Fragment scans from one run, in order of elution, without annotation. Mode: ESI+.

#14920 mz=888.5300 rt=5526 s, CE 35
-----
  434.477,10
  529.811,14
  530.784,34
  531.405,45
  549.390,27
  552.531,15
  617.493,21
  631.045,18
  675.199,100
  742.619,11
  845.547,12
  846.791,26
  852.843,11
  854.719,50
-----

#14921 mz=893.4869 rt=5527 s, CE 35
-----
  405.299,2
  453.355,7
  519.402,5
  615.355,59
  616.350,3
  681.426,100
  682.500,5
  731.550,13
-----

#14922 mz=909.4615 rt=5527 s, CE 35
-----
  503.113,4
  563.463,7
  631.356,58
  633.543,6
  657.565,4
  661.650,9
  675.471,4
  677.763,4
  697.414,100
  716.903,4
  747.519,12
  874.002,4
  890.241,4
  891.385,20
-----

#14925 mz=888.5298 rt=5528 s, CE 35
-----
  269.267,24
  285.035,58
  393.079,22
  411.175,18
  457.325,19
  530.533,69
  531.519,100
  576.277,18
  613.153,17
  638.871,17
  675.599,38
  728.490,19
  756.726,20
  846.531,35
-----

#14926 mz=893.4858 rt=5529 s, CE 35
-----
  453.335,5
  519.390,4
  615.339,66
  616.443,4
  681.406,100
  682.532,6
  731.490,12
-----

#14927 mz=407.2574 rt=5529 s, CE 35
-----
  155.049,25
  211.252,41
  221.069,24
  233.192,41
  239.115,84
  251.217,23
  253.211,28
  298.238,58
  299.281,40
  311.251,25
  331.325,47
  349.276,36
  379.273,43
  389.293,100
-----

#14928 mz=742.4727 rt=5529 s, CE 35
-----
  337.245,33
  467.441,34
  471.292,26
  474.271,25
  528.248,25
  545.825,59
  546.508,83
  555.484,36
  613.027,28
  661.688,44
  690.589,44
  697.582,25
  709.163,35
  725.433,100
-----

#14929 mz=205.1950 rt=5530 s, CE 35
-----
  80.916,7
  92.908,3
  95.034,31
  107.053,11
  109.031,43
  111.029,3
  121.000,40
  123.057,25
  135.033,63
  137.074,3
  149.041,100
  163.145,22
  177.069,6
  187.016,3
-----

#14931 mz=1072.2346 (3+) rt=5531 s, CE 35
-----
  409.279,19
  779.625,32
  843.890,24
  909.528,84
  911.173,22
  1032.171,33
  1215.269,19
  1221.182,21
  1234.879,21
  1235.633,100
  1260.496,50
  1293.626,77
  1322.071,46
  1448.762,24
-----

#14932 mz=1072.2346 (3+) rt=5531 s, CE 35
-----
  711.655,24
  844.137,25
  909.147,91
  909.984,63
  988.079,32
  1001.195,27
  1033.392,24
  1056.055,49
  1210.668,25
  1235.210,61
  1260.130,23
  1303.532,32
  1322.143,100
  1475.069,30
-----

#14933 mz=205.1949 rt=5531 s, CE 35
-----
  80.909,7
  92.990,2
  95.035,30
  97.023,2
  106.973,10
  108.972,46
  120.986,45
  123.101,29
  134.965,58
  137.037,3
  149.012,100
  163.107,23
  177.057,7
  187.067,4
-----

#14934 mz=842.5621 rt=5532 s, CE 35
-----
  325.172,26
  332.331,35
  385.242,50
  511.381,30
  533.337,59
  549.482,100
  551.451,96
  554.797,32
  567.265,33
  570.377,29
  652.123,31
  798.750,56
  823.685,45
  825.161,70
-----

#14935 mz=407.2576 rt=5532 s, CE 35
-----
  211.217,34
  221.131,43
  233.271,21
  235.054,20
  239.206,68
  275.118,24
  298.224,43
  299.358,21
  303.278,22
  307.097,26
  321.109,23
  349.306,24
  365.345,20
  389.198,100
-----

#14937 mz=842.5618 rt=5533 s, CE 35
-----
  501.179,27
  507.522,31
  533.431,72
  535.480,48
  549.590,100
  571.724,32
  622.281,47
  652.449,29
  701.261,25
  702.885,29
  724.526,33
  729.974,26
  776.731,33
  824.566,78
-----

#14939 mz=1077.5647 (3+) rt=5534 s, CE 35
-----
  588.233,43
  703.324,77
  976.071,39
  977.734,54
  1000.206,79
  1049.109,100
  1083.808,90
  1092.110,72
  1096.549,40
  1127.941,74
  1129.194,51
  1221.092,78
  1247.856,37
  1400.166,59
-----

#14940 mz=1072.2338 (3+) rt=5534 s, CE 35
-----
  567.137,34
  770.215,24
  909.241,42
  910.169,46
  1026.328,28
  1215.958,52
  1234.832,32
  1293.036,36
  1293.698,100
  1301.387,39
  1322.525,57
  1461.357,30
  1547.535,25
  1662.476,36
-----

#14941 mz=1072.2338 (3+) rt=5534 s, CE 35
-----
  579.542,36
  846.333,30
  885.470,35
  909.140,47
  909.864,43
  1019.433,34
  1157.203,43
  1235.041,100
  1235.747,46
  1236.565,27
  1464.636,28
  1539.167,34
  1661.635,31
  1795.281,29
-----

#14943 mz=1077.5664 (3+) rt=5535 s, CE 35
-----
  606.363,43
  703.375,66
  774.199,51
  792.038,66
  821.370,44
  926.513,66
  934.465,100
  1027.681,61
  1034.625,50
  1047.246,55
  1219.998,65
  1364.091,56
  1478.063,65
  1764.379,52
-----

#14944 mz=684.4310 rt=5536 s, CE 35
-----
  301.268,6
  421.086,6
  428.652,7
  429.432,10
  447.392,7
  486.897,15
  487.512,100
  504.569,10
  505.345,15
  635.205,6
  640.639,6
  665.401,12
  666.320,22
  667.220,9
-----

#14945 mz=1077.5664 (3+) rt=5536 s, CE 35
-----
  809.902,41
  885.612,50
  933.740,93
  998.031,31
  1001.551,36
  1049.267,54
  1049.994,59
  1057.879,96
  1221.253,32
  1232.077,37
  1256.759,36
  1366.187,54
  1372.740,100
  1479.191,33
-----

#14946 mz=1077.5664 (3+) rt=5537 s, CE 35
-----
  432.526,38
  792.270,41
  934.251,40
  1063.067,31
  1092.031,36
  1220.564,75
  1230.943,31
  1232.245,34
  1356.608,100
  1362.812,32
  1364.310,51
  1365.664,49
  1397.888,31
  1464.221,42
-----

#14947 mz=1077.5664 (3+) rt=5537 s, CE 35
-----
  439.158,31
  541.180,54
  621.576,29
  661.524,45
  701.557,28
  789.764,70
  830.983,38
  853.456,29
  915.226,32
  986.191,45
  1046.979,56
  1211.505,100
  1220.381,93
  1342.964,82
-----

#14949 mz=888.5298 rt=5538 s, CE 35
-----
  335.340,5
  437.356,11
  455.423,5
  511.399,8
  529.391,100
  547.490,8
  576.762,4
  637.434,5
  655.590,6
  672.865,7
  673.536,41
  691.525,5
  835.172,7
  870.564,5
-----

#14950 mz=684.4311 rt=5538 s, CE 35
-----
  295.203,3
  307.377,10
  340.973,3
  359.033,3
  469.381,7
  487.355,100
  504.728,10
  505.427,14
  597.316,3
  640.802,3
  647.890,3
  649.076,4
  651.242,4
  666.942,7
-----

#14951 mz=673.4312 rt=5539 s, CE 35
-----
  269.177,10
  333.392,9
  351.328,13
  369.331,30
  371.152,8
  387.374,13
  395.225,9
  443.384,17
  461.461,19
  529.457,11
  587.273,11
  636.885,8
  637.507,43
  655.418,100
-----

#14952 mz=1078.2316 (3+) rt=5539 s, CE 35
-----
  790.273,35
  925.596,51
  934.363,100
  1000.869,38
  1056.437,39
  1118.098,48
  1220.659,45
  1247.259,36
  1256.572,61
  1364.435,88
  1372.073,48
  1406.206,37
  1477.830,38
  1562.376,50
-----

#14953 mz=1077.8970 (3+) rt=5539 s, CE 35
-----
  570.211,44
  691.547,48
  702.031,74
  774.310,42
  835.038,50
  931.821,45
  1000.157,80
  1011.393,52
  1034.127,39
  1047.115,80
  1049.385,100
  1057.077,79
  1218.133,62
  1469.194,71
-----

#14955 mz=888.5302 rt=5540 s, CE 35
-----
  334.986,3
  419.274,3
  455.400,3
  511.563,5
  529.480,100
  547.109,5
  619.531,3
  637.404,6
  655.202,10
  673.360,44
  691.373,12
  799.414,2
  835.435,3
  852.421,2
-----

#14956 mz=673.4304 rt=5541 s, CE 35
-----
  269.306,12
  301.250,12
  351.324,17
  369.346,34
  387.289,24
  425.312,10
  443.249,16
  461.390,27
  529.427,11
  581.396,11
  587.080,14
  619.660,11
  637.524,59
  655.378,100
-----

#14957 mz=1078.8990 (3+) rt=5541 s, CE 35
-----
  675.525,100
  978.228,28
  1047.452,49
  1084.489,55
  1118.356,28
  1121.716,31
  1206.487,30
  1222.166,46
  1233.299,37
  1257.046,47
  1348.562,34
  1358.518,32
  1365.566,58
  1392.762,29
-----

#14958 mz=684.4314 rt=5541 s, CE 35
-----
  396.381,18
  425.368,17
  487.306,14
  488.354,87
  491.373,20
  503.255,34
  506.432,54
  573.493,11
  623.476,11
  627.206,14
  632.208,14
  649.840,44
  667.310,100
  668.031,12
-----

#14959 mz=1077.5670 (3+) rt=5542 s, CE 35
-----
  648.300,39
  798.336,25
  853.738,28
  903.334,25
  933.556,33
  934.421,32
  947.154,37
  1031.472,44
  1046.958,56
  1092.096,100
  1362.373,42
  1408.946,58
  1560.796,59
  1591.595,69
-----

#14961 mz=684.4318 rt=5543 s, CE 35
-----
  341.013,5
  487.475,36
  488.351,100
  493.582,8
  495.492,6
  506.184,9
  525.542,6
  555.363,8
  580.416,6
  597.562,9
  650.637,8
  666.486,23
  667.366,25
  668.144,11
-----

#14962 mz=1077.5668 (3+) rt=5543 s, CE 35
-----
  375.358,42
  490.398,25
  566.953,33
  700.235,42
  712.416,30
  999.790,91
  1008.115,92
  1047.273,80
  1058.879,26
  1059.513,96
  1083.125,57
  1238.244,56
  1247.022,100
  1405.747,94
-----

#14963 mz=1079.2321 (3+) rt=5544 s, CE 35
-----
  489.611,42
  792.283,64
  920.702,37
  935.797,56
  977.351,44
  1000.765,78
  1034.333,82
  1049.672,100
  1056.675,67
  1231.733,49
  1232.855,86
  1347.983,45
  1393.148,38
  1523.369,43
-----

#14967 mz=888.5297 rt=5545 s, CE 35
-----
  355.017,10
  511.234,15
  529.401,27
  530.502,100
  673.474,22
  674.564,53
  692.046,20
  709.401,11
  715.666,9
  739.413,9
  759.312,11
  831.435,9
  845.635,10
  853.760,14
-----

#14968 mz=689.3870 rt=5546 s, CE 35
-----
  439.293,22
  491.264,100
  492.303,3
-----

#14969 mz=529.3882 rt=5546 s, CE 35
-----
  185.067,7
  195.101,11
  315.248,9
  317.096,7
  325.374,5
  345.248,5
  395.396,6
  419.460,31
  437.403,68
  455.359,33
  473.318,30
  475.281,12
  493.231,9
  511.440,100
-----

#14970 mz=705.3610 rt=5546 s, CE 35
-----
  371.202,18
  387.133,19
  397.453,23
  503.380,26
  507.332,100
  575.501,76
  601.645,20
  603.322,19
  612.708,35
  638.070,26
  646.413,23
  686.641,71
  687.331,59
  688.160,19
-----

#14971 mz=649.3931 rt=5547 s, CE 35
-----
  271.235,21
  431.290,17
  445.432,17
  475.281,22
  487.518,51
  505.433,19
  519.226,31
  561.548,18
  575.209,16
  588.689,18
  589.594,19
  593.419,24
  630.626,36
  631.448,100
-----

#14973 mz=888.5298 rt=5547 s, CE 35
-----
  311.126,10
  512.599,14
  517.486,10
  529.387,36
  530.496,100
  621.529,10
  673.773,28
  674.440,72
  692.597,19
  755.331,15
  795.251,12
  828.172,12
  853.233,11
  871.514,23
-----

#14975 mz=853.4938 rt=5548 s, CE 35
-----
  297.018,38
  448.468,52
  529.351,100
  563.411,51
  579.176,44
  595.415,44
  596.896,45
  623.532,62
  649.636,43
  701.023,45
  721.400,48
  723.616,75
  793.467,54
  835.582,85
-----

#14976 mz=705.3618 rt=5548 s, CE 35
-----
  426.850,27
  446.184,24
  455.123,25
  491.196,30
  503.417,21
  507.288,100
  575.644,43
  645.424,21
  646.343,55
  656.319,21
  661.568,23
  686.053,39
  686.881,45
  687.548,68
-----

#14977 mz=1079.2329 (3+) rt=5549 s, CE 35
-----
  520.897,46
  792.544,100
  885.076,59
  978.306,50
  1000.940,100
  1001.666,62
  1027.115,61
  1049.198,51
  1127.667,98
  1221.639,74
  1257.462,57
  1356.725,90
  1400.566,65
  1465.634,77
-----

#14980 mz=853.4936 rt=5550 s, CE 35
-----
  321.090,46
  435.004,18
  441.511,15
  477.313,18
  481.340,34
  523.544,16
  547.044,14
  551.215,17
  552.880,16
  719.922,17
  781.423,23
  821.604,14
  835.170,100
  836.395,18
-----

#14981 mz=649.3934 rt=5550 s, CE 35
-----
  253.174,18
  307.292,13
  381.449,13
  399.316,20
  421.341,14
  454.459,13
  487.318,40
  505.676,12
  557.666,13
  589.605,14
  593.347,22
  603.293,11
  613.410,25
  631.333,100
-----

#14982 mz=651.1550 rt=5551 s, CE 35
-----
  271.030,100
  403.037,2
  433.046,4
  475.114,4
  519.178,65
  565.029,5
  633.402,2
-----

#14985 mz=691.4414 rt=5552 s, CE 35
-----
  317.113,10
  405.400,11
  439.840,35
  441.207,14
  491.454,27
  492.340,100
  493.438,90
  494.519,9
  499.214,9
  529.437,44
  631.385,9
  637.508,16
  655.463,26
  673.364,74
-----

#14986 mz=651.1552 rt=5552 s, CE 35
-----
  271.165,100
  433.044,4
  475.126,2
  519.085,56
  565.070,4
  632.276,3
  633.175,3
-----

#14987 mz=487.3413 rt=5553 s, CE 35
-----
  172.945,15
  181.097,15
  199.149,14
  215.202,28
  225.245,15
  237.181,13
  255.121,17
  289.230,13
  377.266,34
  395.343,98
  413.338,30
  431.439,25
  451.331,24
  469.444,100
-----

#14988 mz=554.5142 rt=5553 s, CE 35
-----
  280.272,5
  298.292,2
  518.492,8
  536.496,100
-----

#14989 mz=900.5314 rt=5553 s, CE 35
-----
  275.293,26
  332.387,39
  496.250,38
  575.833,88
  579.571,34
  710.692,29
  718.583,100
  720.460,47
  731.919,27
  780.282,53
  825.946,68
  858.097,41
  864.734,74
  882.792,50
-----

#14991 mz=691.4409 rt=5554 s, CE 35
-----
  267.181,10
  369.201,11
  413.116,15
  439.283,23
  440.320,13
  441.184,13
  461.360,14
  491.233,32
  492.320,87
  493.369,100
  529.329,54
  631.305,13
  655.512,30
  673.471,93
-----

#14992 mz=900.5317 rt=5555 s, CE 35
-----
  313.057,20
  408.496,16
  433.762,22
  559.893,37
  581.420,15
  614.057,18
  726.893,23
  738.516,13
  811.816,12
  818.788,35
  819.624,100
  837.835,23
  877.624,33
  882.697,15
-----

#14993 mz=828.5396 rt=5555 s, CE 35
-----
  443.523,7
  502.340,11
  519.595,29
  520.499,16
  540.498,8
  548.298,7
  612.586,8
  648.620,12
  666.403,77
  709.719,13
  778.548,8
  782.457,7
  796.501,100
  811.272,12
-----

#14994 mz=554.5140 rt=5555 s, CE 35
-----
  280.267,4
  298.221,2
  518.529,7
  536.464,100
-----

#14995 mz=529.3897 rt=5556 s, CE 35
-----
  157.045,4
  158.980,4
  171.082,5
  195.194,4
  241.180,5
  419.339,24
  437.461,39
  455.398,26
  473.398,8
  475.479,5
  493.463,8
  501.430,4
  511.371,100
  512.301,9
-----

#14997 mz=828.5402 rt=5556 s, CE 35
-----
  351.359,6
  456.463,6
  502.299,30
  519.144,40
  520.308,16
  548.478,20
  648.008,8
  665.692,14
  666.315,57
  718.081,10
  787.193,15
  794.734,8
  796.468,100
  810.576,22
-----

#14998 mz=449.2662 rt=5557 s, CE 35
-----
  159.179,12
  227.076,18
  283.746,11
  287.115,17
  312.996,30
  337.298,49
  347.384,24
  349.274,30
  361.298,11
  381.359,48
  389.421,18
  391.393,60
  403.151,18
  431.185,100
-----

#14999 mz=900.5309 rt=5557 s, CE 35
-----
  327.143,25
  411.395,25
  573.082,18
  579.425,40
  607.299,27
  634.281,38
  659.481,100
  689.412,36
  700.933,48
  743.429,18
  767.174,17
  865.629,24
  871.649,54
  883.513,37
-----

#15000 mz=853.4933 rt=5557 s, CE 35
-----
  287.759,63
  353.376,50
  496.432,39
  573.770,58
  585.333,66
  692.467,71
  698.784,76
  700.137,71
  770.314,76
  794.479,47
  800.318,88
  801.412,83
  805.501,100
  810.776,49
-----

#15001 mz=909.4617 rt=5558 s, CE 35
-----
  337.352,10
  631.240,100
  697.076,25
  725.237,5
  800.114,10
  809.788,10
  833.825,8
  835.570,8
  841.691,6
  851.887,9
  859.622,6
  863.742,8
  877.785,6
  891.604,7
-----

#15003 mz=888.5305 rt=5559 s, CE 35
-----
  395.403,38
  414.048,23
  425.118,34
  530.364,32
  531.633,100
  549.379,20
  590.584,25
  594.449,23
  666.054,33
  673.327,82
  674.872,59
  693.284,29
  837.309,35
  841.508,41
-----

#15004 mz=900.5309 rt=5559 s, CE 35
-----
  328.069,30
  531.326,30
  549.454,35
  659.474,36
  673.357,29
  675.845,27
  718.330,36
  719.432,45
  735.712,47
  817.210,100
  819.632,47
  829.951,27
  841.476,88
  883.833,44
-----

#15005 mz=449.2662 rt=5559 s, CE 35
-----
  187.170,15
  213.191,15
  275.077,17
  309.266,16
  324.350,17
  333.332,35
  335.243,20
  337.268,95
  361.285,16
  389.110,18
  391.377,20
  413.298,22
  430.780,82
  431.408,100
-----

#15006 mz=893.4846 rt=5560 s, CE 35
-----
  405.007,2
  453.354,10
  519.320,4
  615.317,100
  616.296,6
  681.344,68
  682.411,8
  731.458,18
-----

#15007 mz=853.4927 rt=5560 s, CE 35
-----
  304.299,55
  370.098,74
  526.859,45
  568.104,76
  653.565,51
  657.191,100
  666.096,68
  674.730,48
  782.339,64
  784.679,90
  796.525,68
  822.285,44
  836.775,71
  837.462,71
-----

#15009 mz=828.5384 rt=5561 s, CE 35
-----
  407.204,19
  431.409,11
  521.443,40
  548.434,20
  549.298,15
  599.401,17
  614.603,17
  638.237,11
  725.672,17
  751.525,23
  771.505,18
  786.741,12
  797.378,100
  811.122,24
-----

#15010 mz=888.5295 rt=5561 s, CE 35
-----
  300.329,19
  337.123,33
  367.347,16
  474.719,65
  511.019,15
  531.447,86
  566.935,22
  675.366,100
  700.521,24
  733.754,28
  756.787,24
  759.413,16
  845.147,25
  872.559,18
-----

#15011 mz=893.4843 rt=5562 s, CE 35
-----
  405.311,3
  453.293,9
  519.333,3
  615.288,100
  616.415,7
  681.436,58
  682.482,5
  731.514,11
-----

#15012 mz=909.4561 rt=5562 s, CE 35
-----
  564.901,8
  615.440,25
  631.331,100
  684.289,8
  693.089,7
  697.307,36
  733.482,9
  745.188,17
  756.604,14
  775.591,11
  791.734,7
  843.822,12
  879.034,10
  891.771,24
-----

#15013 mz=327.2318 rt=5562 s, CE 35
-----
  111.113,2
  128.988,4
  143.012,3
  154.990,4
  157.104,3
  169.096,2
  199.079,3
  213.042,6
  226.996,6
  249.131,8
  251.055,3
  281.187,4
  291.266,5
  309.206,100
-----

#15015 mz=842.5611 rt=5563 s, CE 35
-----
  367.132,29
  546.378,29
  551.452,78
  595.359,25
  642.705,40
  648.227,27
  652.327,32
  678.478,100
  731.501,41
  745.102,32
  782.431,71
  801.365,38
  810.524,25
  824.127,27
-----

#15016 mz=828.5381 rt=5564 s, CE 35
-----
  343.343,12
  463.169,9
  499.518,20
  501.228,10
  505.108,14
  519.361,13
  548.506,14
  557.581,13
  667.117,16
  758.820,10
  791.309,13
  795.431,12
  797.584,100
  811.211,15
-----

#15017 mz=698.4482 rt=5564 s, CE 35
-----
  392.705,8
  471.150,9
  487.522,13
  501.413,100
  519.396,12
  526.631,7
  530.554,8
  552.416,8
  566.903,23
  599.284,17
  623.590,14
  645.314,41
  679.548,7
  680.448,16
-----

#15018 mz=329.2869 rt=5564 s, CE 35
-----
  122.993,4
  181.014,4
  183.070,4
  213.208,3
  214.995,5
  243.066,4
  251.195,15
  252.878,23
  255.181,8
  271.297,3
  283.161,14
  293.265,4
  297.156,3
  311.236,100
-----

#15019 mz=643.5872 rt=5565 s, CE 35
-----
  341.221,15
  342.309,16
  371.278,31
  397.390,14
  426.376,20
  453.388,33
  513.446,18
  531.546,14
  551.361,17
  568.290,15
  600.518,16
  613.238,17
  625.366,100
  626.433,14
-----

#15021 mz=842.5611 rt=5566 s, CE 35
-----
  453.369,32
  510.155,30
  548.387,28
  551.441,100
  623.701,36
  631.462,50
  675.292,31
  677.992,59
  678.631,97
  744.428,43
  745.615,29
  781.259,66
  824.539,76
  825.478,32
-----

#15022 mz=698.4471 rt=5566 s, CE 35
-----
  487.404,21
  501.277,100
  527.180,5
  540.234,6
  547.153,11
  585.383,10
  600.684,10
  607.428,11
  645.442,37
  649.320,6
  661.729,6
  663.226,7
  680.432,26
  681.408,7
-----

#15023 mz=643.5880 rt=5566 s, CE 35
-----
  273.199,18
  373.415,33
  399.821,19
  432.126,19
  485.249,22
  487.126,25
  499.323,23
  547.647,19
  569.598,22
  573.156,26
  583.475,25
  587.679,25
  607.278,27
  625.448,100
-----

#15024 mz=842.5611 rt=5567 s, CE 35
-----
  452.845,29
  533.213,65
  535.390,36
  551.402,95
  643.559,40
  649.542,22
  659.560,24
  679.289,97
  681.557,46
  715.410,22
  771.185,22
  797.218,24
  824.232,32
  825.443,100
-----

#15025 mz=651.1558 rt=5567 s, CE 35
-----
  271.096,98
  272.129,100
  326.725,2
  328.031,2
  432.940,10
  434.022,5
  476.310,5
  511.720,3
  519.172,26
  520.207,96
  566.054,13
  591.344,6
  608.067,5
  633.590,24
-----

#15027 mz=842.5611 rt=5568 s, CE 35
-----
  419.211,47
  433.188,43
  453.232,76
  496.537,48
  533.259,72
  551.179,100
  631.131,60
  669.617,72
  679.201,59
  745.699,90
  757.754,58
  783.469,38
  818.211,39
  825.243,98
-----

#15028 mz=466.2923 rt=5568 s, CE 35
-----
  133.005,14
  241.188,25
  242.171,10
  295.225,11
  297.264,10
  303.687,21
  340.138,14
  344.060,9
  391.322,13
  393.327,13
  406.422,25
  425.523,10
  448.387,100
  461.450,28
-----

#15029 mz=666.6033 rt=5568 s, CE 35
-----
  223.091,20
  447.767,24
  484.838,19
  535.295,31
  541.051,30
  555.306,19
  603.082,20
  605.416,28
  608.346,18
  612.557,30
  613.158,18
  616.808,25
  630.516,42
  648.309,100
-----

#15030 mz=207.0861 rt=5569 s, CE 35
-----
  68.979,5
  88.968,23
  110.978,7
  129.004,23
  133.048,47
  145.108,28
  146.903,24
  149.079,8
  151.053,100
  161.124,6
  176.030,17
  177.070,7
  179.046,6
  189.050,90
-----

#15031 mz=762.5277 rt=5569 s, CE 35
-----
  305.319,53
  333.070,53
  401.030,80
  491.353,69
  521.521,58
  571.268,60
  575.527,64
  600.220,100
  612.300,40
  621.498,97
  715.160,54
  716.307,66
  730.543,62
  731.242,52
-----

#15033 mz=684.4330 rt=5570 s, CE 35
-----
  304.165,14
  342.010,24
  429.024,15
  433.264,14
  485.467,19
  487.340,100
  535.555,17
  625.027,14
  631.714,17
  648.564,43
  649.309,40
  651.646,22
  665.539,23
  666.459,33
-----

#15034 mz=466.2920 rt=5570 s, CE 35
-----
  141.091,10
  277.043,12
  294.204,11
  297.064,12
  301.251,14
  316.050,17
  350.281,14
  376.402,28
  406.051,11
  417.212,22
  425.176,9
  435.312,13
  447.440,100
  458.039,11
-----

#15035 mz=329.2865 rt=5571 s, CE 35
-----
  144.882,4
  170.942,4
  174.874,4
  181.008,6
  196.990,4
  250.914,14
  253.010,12
  255.125,15
  280.953,3
  283.234,10
  288.017,4
  297.224,7
  311.245,100
  312.362,3
-----

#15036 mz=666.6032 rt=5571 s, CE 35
-----
  331.396,13
  358.203,11
  471.503,11
  481.552,19
  496.495,13
  504.228,33
  505.722,11
  535.112,16
  539.939,14
  589.922,14
  606.458,28
  607.593,11
  648.287,100
  649.138,22
-----

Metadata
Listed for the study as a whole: Petroselinum crispum, blank sample
MS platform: LTQ-FT (Thermo Fisher Scientific)
This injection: treatment: greenhouse grown, 34S labeled; cultivar: Paramount; organism: Petroselinum crispum; tissue: shoot
Study: LC-MS analysis of parsley
